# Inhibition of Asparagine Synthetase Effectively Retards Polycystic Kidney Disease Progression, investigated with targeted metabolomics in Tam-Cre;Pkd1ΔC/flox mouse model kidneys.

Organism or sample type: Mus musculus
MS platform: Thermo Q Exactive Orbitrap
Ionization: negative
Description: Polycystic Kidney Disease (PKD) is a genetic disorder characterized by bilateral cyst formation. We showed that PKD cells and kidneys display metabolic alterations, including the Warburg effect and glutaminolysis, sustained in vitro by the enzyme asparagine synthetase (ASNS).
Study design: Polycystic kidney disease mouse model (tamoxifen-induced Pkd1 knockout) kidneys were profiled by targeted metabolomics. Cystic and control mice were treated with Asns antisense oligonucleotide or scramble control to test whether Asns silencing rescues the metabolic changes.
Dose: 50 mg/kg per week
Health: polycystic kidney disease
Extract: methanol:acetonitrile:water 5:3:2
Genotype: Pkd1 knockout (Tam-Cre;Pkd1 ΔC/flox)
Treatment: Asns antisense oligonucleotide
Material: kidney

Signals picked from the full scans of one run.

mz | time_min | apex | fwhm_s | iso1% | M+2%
222.044 | 0.61 | 1.5e5 | 2 | - | -
147.959 | 0.61 | 1.5e5 | 31 | - | -
182.013 | 0.61 | 1.3e5 | 2 | - | -
462.092 | 0.61 | 1.2e5 | 2 | - | -
122.985 | 0.61 | 8.8e4 | 2 | - | -
171.041 | 0.62 | 7.2e5 | 3 | - | -
159.030 | 0.62 | 5.6e5 | 2 | - | -
133.051 | 0.62 | 5.5e5 | 2 | - | -
133.968 | 0.62 | 4.9e5 | 1 | - | -
489.143 | 0.62 | 2.8e5 | 1 | - | -
302.055 | 0.62 | 2.4e5 | 2 | - | -
217.083 | 0.62 | 2.2e5 | 3 | - | -
175.989 | 0.62 | 2.2e5 | 2 | - | -
281.031 | 0.62 | 2.1e5 | 1 | - | -
234.008 | 0.62 | 2.0e5 | 1 | - | -
316.013 | 0.62 | 1.9e5 | 2 | - | -
747.267 | 0.62 | 1.9e5 | 1 | - | -
421.055 | 0.62 | 1.8e5 | 1 | - | -
150.890 | 0.62 | 1.8e5 | 3 | - | -
530.106 | 0.62 | 1.7e5 | 1 | - | -
206.049 | 0.62 | 1.6e5 | 2 | - | -
359.054 | 0.62 | 1.4e5 | 1 | - | -
181.018 | 0.62 | 1.3e5 | 2 | - | -
373.035 | 0.62 | 1.3e5 | 1 | - | -
313.115 | 0.62 | 1.3e5 | 1 | - | -
174.017 | 0.62 | 1.2e5 | 2 | - | -
404.053 | 0.62 | 1.2e5 | 1 | - | -
252.055 | 0.62 | 1.0e5 | 4 | - | -
542.120 | 0.62 | 1.0e5 | 1 | - | -
201.071 | 0.62 | 1.0e5 | 2 | - | -
295.104 | 0.62 | 9.6e4 | 3 | - | -
277.002 | 0.62 | 6.8e5 | 2 | - | -
204.088 | 0.62 | 5.6e5 | 2 | - | -
441.106 | 0.62 | 4.7e5 | 1 | - | -
401.101 | 0.62 | 3.5e5 | 1 | - | -
442.058 | 0.62 | 3.4e5 | 1 | - | -
287.125 | 0.62 | 3.0e5 | 1 | - | -
99.009 | 0.62 | 2.8e5 | 2 | - | -
155.010 | 0.62 | 2.5e5 | 1 | - | -
274.987 | 0.62 | 2.2e5 | 2 | - | -
221.046 | 0.62 | 2.0e5 | 1 | - | -
646.696 | 0.62 | 1.8e5 | 2 | - | -
215.067 | 0.62 | 1.8e5 | 3 | - | -
292.997 | 0.62 | 1.8e5 | 1 | - | -
296.038 | 0.62 | 1.5e5 | 1 | - | -
99.045 | 0.62 | 1.5e5 | 2 | - | -
182.059 | 0.62 | 1.4e5 | 2 | - | -
221.067 | 0.62 | 1.2e5 | 2 | - | -
269.114 | 0.62 | 1.1e5 | 1 | - | -
322.115 | 0.62 | 1.1e5 | 1 | - | -
130.051 | 0.63 | 3.7e5 | 3 | - | -
255.981 | 0.63 | 3.3e5 | 1 | - | -
402.026 | 0.63 | 2.8e5 | 1 | - | -
288.120 | 0.63 | 2.7e5 | 2 | - | -
260.000 | 0.63 | 2.3e5 | 1 | - | -
272.090 | 0.63 | 1.9e5 | 2 | - | -
110.976 | 0.63 | 1.6e5 | 2 | - | -
252.966 | 0.63 | 1.6e5 | 1 | - | -
126.905 | 0.63 | 1.6e5 | 1 | - | -
223.039 | 0.63 | 1.5e5 | 1 | - | -
262.007 | 0.63 | 1.4e5 | 1 | - | -
265.093 | 0.63 | 1.3e5 | 1 | - | -
203.997 | 0.63 | 1.3e5 | 1 | - | -
281.069 | 0.63 | 1.0e5 | 1 | - | -
302.065 | 0.63 | 8.5e4 | 3 | - | -
133.992 | 0.63 | 7.1e4 | 2 | - | -
359.157 | 0.63 | 2.8e5 | 1 | - | -
690.210 | 0.63 | 2.5e5 | 2 | - | -
244.094 | 0.63 | 1.1e5 | 1 | - | -
106.041 | 0.63 | 1.1e5 | 16 | - | -
628.707 | 0.63 | 9.7e4 | 1 | - | -
184.062 | 0.63 | 8.9e4 | 2 | - | -
196.029 | 0.64 | 5.6e5 | 2 | - | -
293.055 | 0.64 | 2.8e5 | 1 | - | -
366.104 | 0.64 | 2.7e5 | 1 | - | -
257.078 | 0.64 | 2.7e5 | 1 | - | -
330.083 | 0.64 | 2.5e5 | 1 | - | -
363.079 | 0.64 | 1.8e5 | 1 | - | -
288.018 | 0.64 | 1.7e5 | 2 | - | -
69.009 | 0.64 | 1.5e5 | 15 | - | -
236.060 | 0.64 | 1.5e5 | 3 | - | -
217.119 | 0.64 | 5.8e5 | 1 | - | -
343.078 | 0.64 | 2.8e5 | 2 | - | -
365.156 | 0.64 | 2.5e5 | 1 | - | -
217.003 | 0.64 | 2.1e5 | 3 | - | -
287.008 | 0.64 | 2.1e5 | 1 | - | -
177.077 | 0.64 | 2.0e5 | 3 | - | -
274.141 | 0.64 | 1.8e5 | 2 | - | -
321.130 | 0.64 | 1.4e5 | 2 | - | -
247.130 | 0.64 | 9.4e4 | 1 | - | -
201.026 | 0.64 | 7.5e4 | 1 | - | -
232.094 | 0.64 | 7.5e4 | 1 | - | -
248.971 | 0.65 | 6.5e5 | 1 | - | -
307.074 | 0.65 | 5.0e5 | 2 | - | -
359.098 | 0.65 | 4.5e5 | 2 | - | -
68.014 | 0.65 | 3.7e5 | 3 | - | -
257.091 | 0.65 | 3.5e5 | 1 | - | -
294.069 | 0.65 | 3.0e5 | 1 | - | -
307.094 | 0.65 | 2.6e5 | 1 | - | -
397.115 | 0.65 | 2.6e5 | 2 | - | -
286.003 | 0.65 | 2.2e5 | 1 | - | -
306.102 | 0.65 | 2.1e5 | 1 | - | -
266.088 | 0.65 | 2.0e5 | 4 | - | -
444.033 | 0.65 | 1.6e5 | 2 | - | -
271.105 | 0.65 | 1.4e5 | 2 | - | -
178.018 | 0.65 | 1.4e5 | 1 | - | -
169.014 | 0.65 | 1.3e5 | 2 | - | -
219.099 | 0.65 | 1.3e5 | 1 | - | -
261.985 | 0.65 | 7.1e4 | 1 | - | -
199.072 | 0.65 | 6.3e4 | 2 | - | -
339.063 | 0.65 | 4.5e5 | 1 | - | -
175.061 | 0.65 | 4.3e5 | 2 | - | -
148.973 | 0.65 | 4.1e5 | 1 | - | -
347.053 | 0.65 | 4.0e5 | 1 | - | -
230.103 | 0.65 | 3.9e5 | 1 | - | -
115.051 | 0.65 | 3.6e5 | 12 | - | -
113.036 | 0.65 | 2.9e5 | 3 | - | -
354.072 | 0.65 | 2.8e5 | 2 | - | -
432.088 | 0.65 | 2.4e5 | 1 | - | -
307.115 | 0.65 | 2.2e5 | 2 | - | -
388.149 | 0.65 | 2.1e5 | 1 | - | -
573.219 | 0.65 | 1.9e5 | 1 | - | -
383.098 | 0.65 | 1.8e5 | 1 | - | -
256.050 | 0.65 | 1.8e5 | 2 | - | -
205.035 | 0.65 | 1.4e5 | 1 | - | -
102.020 | 0.65 | 1.3e5 | 5 | - | -
221.984 | 0.65 | 1.2e5 | 2 | - | -
300.072 | 0.65 | 1.0e5 | 2 | - | -
402.165 | 0.66 | 7.2e5 | 1 | - | -
631.140 | 0.66 | 6.5e5 | 1 | - | -
187.072 | 0.66 | 5.6e5 | 1 | - | -
222.044 | 0.66 | 5.1e5 | 1 | - | -
355.067 | 0.66 | 4.8e5 | 1 | - | -
638.213 | 0.66 | 4.7e5 | 1 | - | -
665.215 | 0.66 | 4.5e5 | 1 | - | -
499.051 | 0.66 | 4.4e5 | 1 | - | -
345.143 | 0.66 | 4.1e5 | 1 | - | -
763.227 | 0.66 | 3.9e5 | 1 | - | -
323.146 | 0.66 | 3.9e5 | 2 | - | -
201.088 | 0.66 | 3.7e5 | 1 | - | -
173.046 | 0.66 | 3.7e5 | 2 | - | -
125.007 | 0.66 | 3.5e5 | 1 | - | -
526.119 | 0.66 | 3.3e5 | 1 | - | -
361.138 | 0.66 | 3.3e5 | 1 | - | -
210.044 | 0.66 | 3.3e5 | 1 | - | -
79.957 | 0.66 | 3.3e5 | 2 | - | -
790.230 | 0.66 | 3.0e5 | 1 | - | -
171.103 | 0.66 | 2.9e5 | 1 | - | -
271.004 | 0.66 | 2.8e5 | 2 | - | -
206.049 | 0.66 | 2.5e5 | 1 | - | -
317.147 | 0.66 | 2.4e5 | 2 | - | -
289.002 | 0.66 | 2.2e5 | 2 | - | -
208.029 | 0.66 | 1.8e5 | 1 | - | -
109.041 | 0.66 | 1.7e5 | 2 | - | -
280.104 | 0.66 | 1.5e5 | 2 | - | -
125.004 | 0.66 | 1.4e5 | 1 | - | -
87.020 | 0.66 | 1.3e5 | 2 | - | -
725.236 | 0.66 | 9.0e4 | 1 | - | -
240.055 | 0.66 | 7.8e4 | 1 | - | -
284.099 | 0.66 | 4.7e5 | 1 | - | -
375.154 | 0.66 | 4.5e5 | 1 | - | -
131.083 | 0.66 | 4.4e5 | 2 | - | -
269.088 | 0.66 | 4.2e5 | 1 | - | -
299.103 | 0.66 | 3.4e5 | 1 | - | -
108.013 | 0.66 | 3.4e5 | 2 | - | -
127.051 | 0.66 | 3.0e5 | 2 | - | -
86.025 | 0.66 | 2.4e5 | 7 | - | -
264.109 | 0.66 | 2.1e5 | 2 | - | -
410.128 | 0.66 | 2.0e5 | 1 | - | -
278.981 | 0.66 | 1.7e5 | 2 | - | -
311.110 | 0.66 | 1.6e5 | 1 | - | -
711.220 | 0.66 | 1.4e5 | 1 | - | -
100.040 | 0.66 | 1.2e5 | 2 | - | -
394.112 | 0.66 | 1.2e5 | 1 | - | -
95.025 | 0.66 | 1.1e5 | 3 | - | -
92.025 | 0.66 | 1.0e5 | 3 | - | -
426.162 | 0.66 | 9.6e4 | 1 | - | -
66.010 | 0.66 | 8.9e4 | 3 | - | -
131.035 | 0.66 | 5.1e5 | 1 | - | -
278.070 | 0.66 | 4.8e5 | 1 | - | -
306.087 | 0.66 | 4.3e5 | 1 | - | -
220.119 | 0.66 | 3.8e5 | 1 | - | -
364.092 | 0.66 | 3.7e5 | 1 | - | -
164.039 | 0.66 | 3.3e5 | 1 | - | -
277.033 | 0.66 | 2.9e5 | 1 | - | -
415.145 | 0.66 | 2.8e5 | 1 | - | -
226.083 | 0.66 | 2.6e5 | 1 | - | -
155.046 | 0.66 | 2.0e5 | 2 | - | -
320.075 | 0.66 | 1.8e5 | 2 | - | -
237.062 | 0.66 | 9.5e4 | 2 | - | -
91.004 | 0.66 | 7.0e4 | 2 | - | -
98.025 | 0.67 | 4.8e5 | 6 | - | -
549.166 | 0.67 | 3.8e5 | 2 | - | -
85.004 | 0.67 | 2.3e5 | 18 | - | -
255.233 | 0.67 | 1.8e5 | 3 | - | -
416.141 | 0.67 | 1.2e5 | 2 | - | -
96.970 | 0.67 | 6.7e5 | 2 | - | -
503.162 | 0.67 | 5.9e5 | 1 | - | -
387.114 | 0.67 | 5.0e5 | 1 | - | -
313.114 | 0.67 | 2.9e5 | 2 | - | -
